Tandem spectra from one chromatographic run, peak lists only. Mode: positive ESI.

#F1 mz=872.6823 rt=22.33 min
# Large [25-100%]
813.6216,814.7170
# Medium [5-25%]
184.0900,812.6553,833.8551,842.4054,855.6669
# Small [0-5%]
843.2103,854.7658

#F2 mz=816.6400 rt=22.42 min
# Large [25-100%]
184.1060
# Medium [5-25%]
185.0387,186.0393,773.6167

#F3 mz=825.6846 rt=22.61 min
# Large [25-100%]
184.0651
# Medium [5-25%]
765.6343,766.5850,807.6801,825.6722
# Small [0-5%]
184.9961,795.4984

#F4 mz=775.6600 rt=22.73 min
# Large [25-100%]
184.0752
# Medium [5-25%]
185.0280,756.6368,757.6896
# Small [0-5%]
186.0316,775.6610

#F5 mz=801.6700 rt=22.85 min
# Large [25-100%]
184.0741
# Medium [5-25%]
185.0216,782.7313,783.7214

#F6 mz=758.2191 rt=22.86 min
# Large [25-100%]
149.0446,184.0730,221.0840,281.0504,299.0611,341.0172,355.0693,359.0276,415.0357
# Medium [5-25%]
147.0653,225.0425,239.0944,285.0089,326.9644,344.9761,429.0877
# Small [0-5%]
167.0550,207.0317

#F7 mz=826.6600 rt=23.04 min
# Large [25-100%]
184.0331
# Medium [5-25%]
185.0174,186.0347,767.5861,796.4741
# Small [0-5%]
766.6056,797.1488

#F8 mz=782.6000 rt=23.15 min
# Large [25-100%]
420.3474,421.3225,422.3095,764.6207
# Medium [5-25%]
184.0465,361.2486,362.2673,363.2703,444.3037,641.6092,722.5555,723.5658,763.6013

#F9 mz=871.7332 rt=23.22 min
# Large [25-100%]
688.5323,812.5610,813.6865
# Medium [5-25%]
633.3495,689.6139,853.8614
# Small [0-5%]
836.8558

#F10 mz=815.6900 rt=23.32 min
# Large [25-100%]
184.0738,185.0615,797.7570
# Medium [5-25%]
186.0776

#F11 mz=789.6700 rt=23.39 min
# Large [25-100%]
184.1156
# Medium [5-25%]
185.0821,186.0849,770.8732,771.8193

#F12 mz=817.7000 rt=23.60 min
# Large [25-100%]
184.0238,185.0206
# Medium [5-25%]
186.0553,799.8311

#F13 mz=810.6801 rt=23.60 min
# Large [25-100%]
184.0730,626.5828,627.5876
# Medium [5-25%]
146.9816,750.5759,751.5797

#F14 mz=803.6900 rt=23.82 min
# Large [25-100%]
184.0462
# Medium [5-25%]
185.0574,784.7364,785.7811

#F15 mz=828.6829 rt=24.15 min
# Large [25-100%]
184.0606
# Medium [5-25%]
768.6533,769.6830,799.3643
# Small [0-5%]
810.7651

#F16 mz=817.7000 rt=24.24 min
# Large [25-100%]
184.0601,185.0598,799.8080
# Medium [5-25%]
186.0559

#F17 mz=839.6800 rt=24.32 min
# Large [25-100%]
655.6176,656.6216,779.6104,780.6129
# Medium [5-25%]
146.9816,654.6147,839.6877

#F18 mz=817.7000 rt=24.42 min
# Large [25-100%]
184.0233,185.0345,799.6899
# Medium [5-25%]
186.0557,817.7028

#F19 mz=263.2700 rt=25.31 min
# Large [25-100%]
132.1287
# Medium [5-25%]
245.2030

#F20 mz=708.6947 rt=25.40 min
# Large [25-100%]
411.3312,632.6835,650.6549,663.4974,690.6102,691.5216
# Medium [5-25%]
451.3257,452.3231,578.4340,607.3986,634.5607,648.5056,649.4868,651.5966,652.4923,662.6786,672.6746,673.5255

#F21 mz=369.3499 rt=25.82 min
# Large [25-100%]
135.1112,147.1325,149.1380,161.1482,175.1747,189.1703,203.1859,215.2155,219.1915,229.2054,233.2195,243.2298,257.2156,259.2630,273.2530,287.2640,351.2110
# Medium [5-25%]
247.2110

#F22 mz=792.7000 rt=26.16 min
# Large [25-100%]
492.4111,493.4174,494.4269,495.4308,575.4944,602.5201,603.5236
# Medium [5-25%]
95.0850,150.1325,155.1415,264.2405,491.4032,520.4421,521.4424,547.4572,548.4701,549.4802,574.4858

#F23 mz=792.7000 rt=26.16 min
# Large [25-100%]
492.4834,493.4899,494.4788,495.4641,602.5798,603.5956,774.7271,775.7583
# Medium [5-25%]
491.4683,520.4921,521.4832,546.5320,547.4914,574.5432,575.5522,601.5901,757.7346,792.6937

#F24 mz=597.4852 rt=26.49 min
# Large [25-100%]
597.4910
# Medium [5-25%]
317.2607,319.2583,337.2841,523.4250,541.4495
# Small [0-5%]
159.0860,161.1522,173.1418,175.1530,243.2181,245.2231,261.2303,263.2091,299.2416,335.2490,505.4523,579.4530

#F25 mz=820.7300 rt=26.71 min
# Large [25-100%]
520.5701,521.5831,522.5546,523.5077,548.5692,574.5858,575.5650,602.6249,603.5907,802.9703,803.8411
# Medium [5-25%]
519.5676,546.5834,547.5693,549.5468,573.6251,601.6375,785.8132

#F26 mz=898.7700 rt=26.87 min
# Large [25-100%]
599.9098,600.6392,880.9283,881.6472
# Medium [5-25%]
598.9502,601.4694
# Small [0-5%]
862.7820

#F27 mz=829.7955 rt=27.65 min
# Large [25-100%]
523.4714,570.5458
# Medium [5-25%]
95.0848,225.2198,272.2960
# Small [0-5%]
109.1015

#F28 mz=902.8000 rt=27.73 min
# Large [25-100%]
601.8414,602.6994,603.5455,604.4944,884.9528,885.8320
# Medium [5-25%]
605.4982,866.8685,867.8608

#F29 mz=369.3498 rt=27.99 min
# Large [25-100%]
135.1072,147.1199,149.1316,161.1300,175.1461,189.1545,203.1651,215.1873,219.1912,229.1677,233.2180,243.2018,247.2521,257.2159,259.2388,273.2590,287.2425
# Medium [5-25%]
205.1865

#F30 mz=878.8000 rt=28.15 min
# Large [25-100%]
577.5178,578.5213,579.5250,604.5372,605.5408
# Medium [5-25%]
95.0852,265.2521,266.2558,603.5340

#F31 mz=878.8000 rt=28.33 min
# Large [25-100%]
576.5770,577.5823,578.5692,579.5568,580.5751,581.5685,604.5875,605.5792,861.8611
# Medium [5-25%]
575.5630,603.6234
# Small [0-5%]
861.0590

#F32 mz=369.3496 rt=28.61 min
# Large [25-100%]
135.1198,147.0994,149.1105,161.1221,175.1604,189.1677,203.1751,215.1709,229.1721,233.2142,243.1971,247.2436,257.2376,259.2256,273.2192,287.2684
# Medium [5-25%]
205.1433,217.1441

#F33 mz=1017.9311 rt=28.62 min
# Large [25-100%]
369.3017,647.6152,649.6044
# Medium [5-25%]
493.4954,565.4988
# Small [0-5%]
729.6871

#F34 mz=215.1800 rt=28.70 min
# Large [25-100%]
105.0834,119.0375,121.1079,133.1467,135.0586,145.0938,159.0920,173.1519,187.2083
# Medium [5-25%]
81.0533,93.0784,107.0532,109.1153,123.1106,130.9962,147.1544,197.1169

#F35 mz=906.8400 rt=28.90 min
# Large [25-100%]
603.6348,604.6287,605.6227,606.6046,607.5807,608.5995
# Medium [5-25%]
576.6341,577.5836,609.6063,632.6799,633.6608,889.1666,889.9261

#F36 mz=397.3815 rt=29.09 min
# Large [25-100%]
135.1400,161.1513,203.1838,243.2422,257.2502,261.2870,315.3171,397.3870
# Medium [5-25%]
147.1496,149.1757,175.1846,189.1941,215.2009,229.2033,285.2553,287.2733,299.2871,301.3238

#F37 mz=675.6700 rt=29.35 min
# Large [25-100%]
305.2508,306.2596,307.2528
# Medium [5-25%]
369.3430

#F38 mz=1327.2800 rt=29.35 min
# Large [25-100%]
675.1677,854.6830,1073.0380,1242.7904,1267.8762,1297.2625,1310.1921,1327.2985
# Medium [5-25%]
916.1521,972.0836,1061.1085,1098.1055,1170.2925,1184.1047,1211.3170,1240.2706,1293.1129,1308.9524

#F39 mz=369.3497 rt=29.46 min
# Large [25-100%]
135.1218,147.1255,149.1126,161.0928,175.1406,189.1865,203.1589,215.1900,219.2625,229.2066,233.2227,243.1801,257.1936,259.2333,273.2526,287.2426
# Medium [5-25%]
205.1898,247.2356

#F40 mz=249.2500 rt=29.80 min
# Large [25-100%]
118.1400,132.1428
# Medium [5-25%]
231.1936

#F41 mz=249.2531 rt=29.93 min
# Large [25-100%]
118.1176,132.1090
# Medium [5-25%]
231.1098

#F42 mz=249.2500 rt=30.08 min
# Large [25-100%]
118.1003,132.1105
# Medium [5-25%]
231.1184

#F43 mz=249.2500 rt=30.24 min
# Large [25-100%]
118.1237,132.1193
# Medium [5-25%]
231.1196

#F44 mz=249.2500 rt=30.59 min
# Large [25-100%]
118.1335,132.1182
# Medium [5-25%]
231.1734

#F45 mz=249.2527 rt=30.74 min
# Large [25-100%]
118.1033,132.1180
# Medium [5-25%]
231.1095

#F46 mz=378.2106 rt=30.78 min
# Large [25-100%]
97.0647,99.0437,123.0801,318.1679,319.2238,320.1848,359.1815,360.1069,360.2021,360.2612,361.2803

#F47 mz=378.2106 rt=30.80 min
# Large [25-100%]
318.1584,360.2233,361.2521
# Medium [5-25%]
99.0444,113.1181,115.1272,123.1626,141.1844,157.1464,195.1926,248.3012,290.3413,293.0724,319.2598,320.2588,334.2545,342.3861,343.2408

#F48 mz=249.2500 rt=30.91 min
# Large [25-100%]
118.1496,132.1061
# Medium [5-25%]
231.1347

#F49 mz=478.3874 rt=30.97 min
# Large [25-100%]
418.2309,419.2863,421.2342,443.2876,460.4140,461.3115
# Medium [5-25%]
361.2278,365.3157,391.2920,393.2469,415.2649,417.2591,420.1757,433.4113,434.3177,435.2154,437.2214,442.3014

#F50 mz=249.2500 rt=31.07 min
# Large [25-100%]
118.1386,132.1288
# Medium [5-25%]
231.1470

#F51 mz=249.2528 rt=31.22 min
# Large [25-100%]
118.1181,132.1160
# Medium [5-25%]
231.2044

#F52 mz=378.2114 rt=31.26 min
# Large [25-100%]
123.0929,318.2155,360.2755,361.2698
# Medium [5-25%]
97.1312,99.0274,111.0737,115.0889,141.0663,157.1287,248.2066,292.8335,319.1958,320.1626,334.1262,335.7962,343.1410,348.3645

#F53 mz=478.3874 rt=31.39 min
# Large [25-100%]
418.2420,419.2042,420.1932,421.2449,443.3046,460.2624,461.2940
# Medium [5-25%]
307.1812,335.1644,365.1591,377.2543,391.3875,393.1666,417.4207,433.4549,434.3543,435.1721,442.4353

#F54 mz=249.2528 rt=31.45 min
# Large [25-100%]
118.1275,132.1420
# Medium [5-25%]
231.1195

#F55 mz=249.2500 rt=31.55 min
# Large [25-100%]
118.1340,132.1290
# Medium [5-25%]
231.1762

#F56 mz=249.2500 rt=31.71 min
# Large [25-100%]
118.1055,132.1290
# Medium [5-25%]
231.1457

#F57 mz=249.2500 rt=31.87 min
# Large [25-100%]
118.1026,132.0938
# Medium [5-25%]
231.1624

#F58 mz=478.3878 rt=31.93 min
# Large [25-100%]
417.9489,419.3033,443.0978,460.2363,461.2788
# Medium [5-25%]
123.0689,279.1947,293.2390,379.3478,391.2424,393.1775,415.2243,416.0917,420.2712,421.2286,435.2961,437.1353,470.0516

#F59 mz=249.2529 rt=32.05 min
# Large [25-100%]
118.1298,132.1581
# Medium [5-25%]
231.1797

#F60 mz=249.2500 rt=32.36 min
# Large [25-100%]
132.1070
# Medium [5-25%]
231.1456

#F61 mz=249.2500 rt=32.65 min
# Large [25-100%]
118.1460,132.1273
# Medium [5-25%]
231.1515

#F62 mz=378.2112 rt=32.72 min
# Large [25-100%]
97.0641,99.0434,318.2095,360.1083,360.2676

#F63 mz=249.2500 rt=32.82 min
# Large [25-100%]
118.1613,132.1095
# Medium [5-25%]
231.1367

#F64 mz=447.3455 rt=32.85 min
# Large [25-100%]
141.0946,289.1484,290.1366,431.2175
# Medium [5-25%]
86.0732,99.1140,148.9500,307.2232,308.1566,388.1509,412.9603,430.3193
# Small [0-5%]
318.1766,363.0837,389.0962,390.1810,429.6635

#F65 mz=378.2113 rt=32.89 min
# Large [25-100%]
97.0643,99.0431,121.1029,123.0801,141.0920,142.0990,234.8590,257.9934,316.7575,360.1215,360.2171,360.2908

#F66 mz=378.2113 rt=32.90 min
# Large [25-100%]
318.1879,360.2041,361.2038
# Medium [5-25%]
99.1135,101.0577,113.0458,115.1560,123.0347,141.1122,156.9993,195.2040,235.2177,247.9285,293.1245,319.2351,320.2256,342.2686,343.2726

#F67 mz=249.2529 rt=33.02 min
# Large [25-100%]
118.1104,132.1255
# Medium [5-25%]
231.1204

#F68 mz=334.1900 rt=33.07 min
# Large [25-100%]
101.0444,171.1457,215.0396,275.9960,316.2048,317.2344
# Medium [5-25%]
115.1425,123.1312,149.1423,167.1329,169.0655,204.0938,274.1639,275.2159,288.1742,292.0786,299.2597,306.2086

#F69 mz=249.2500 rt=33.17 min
# Large [25-100%]
118.1103,132.1241
# Medium [5-25%]
231.1770

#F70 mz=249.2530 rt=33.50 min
# Large [25-100%]
118.1193,132.0860
# Medium [5-25%]
231.1350

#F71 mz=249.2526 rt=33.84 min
# Large [25-100%]
118.1060,132.1091
# Medium [5-25%]
231.1281

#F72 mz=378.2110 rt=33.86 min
# Large [25-100%]
360.1575,361.1878
# Medium [5-25%]
97.0636,99.1209,111.1239,113.0583,115.0636,141.1276,195.2079,248.2206,289.2462,293.1692,318.1486,319.1869,320.1790,332.3175,342.2793,343.2069

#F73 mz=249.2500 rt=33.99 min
# Large [25-100%]
118.1600,132.1313
# Medium [5-25%]
231.1527

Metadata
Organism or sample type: Homo sapiens
Instrument: LTQ Velos ETD
Method: LC-MS/MS lipidomics, positive mode
Material: blood plasma
Study: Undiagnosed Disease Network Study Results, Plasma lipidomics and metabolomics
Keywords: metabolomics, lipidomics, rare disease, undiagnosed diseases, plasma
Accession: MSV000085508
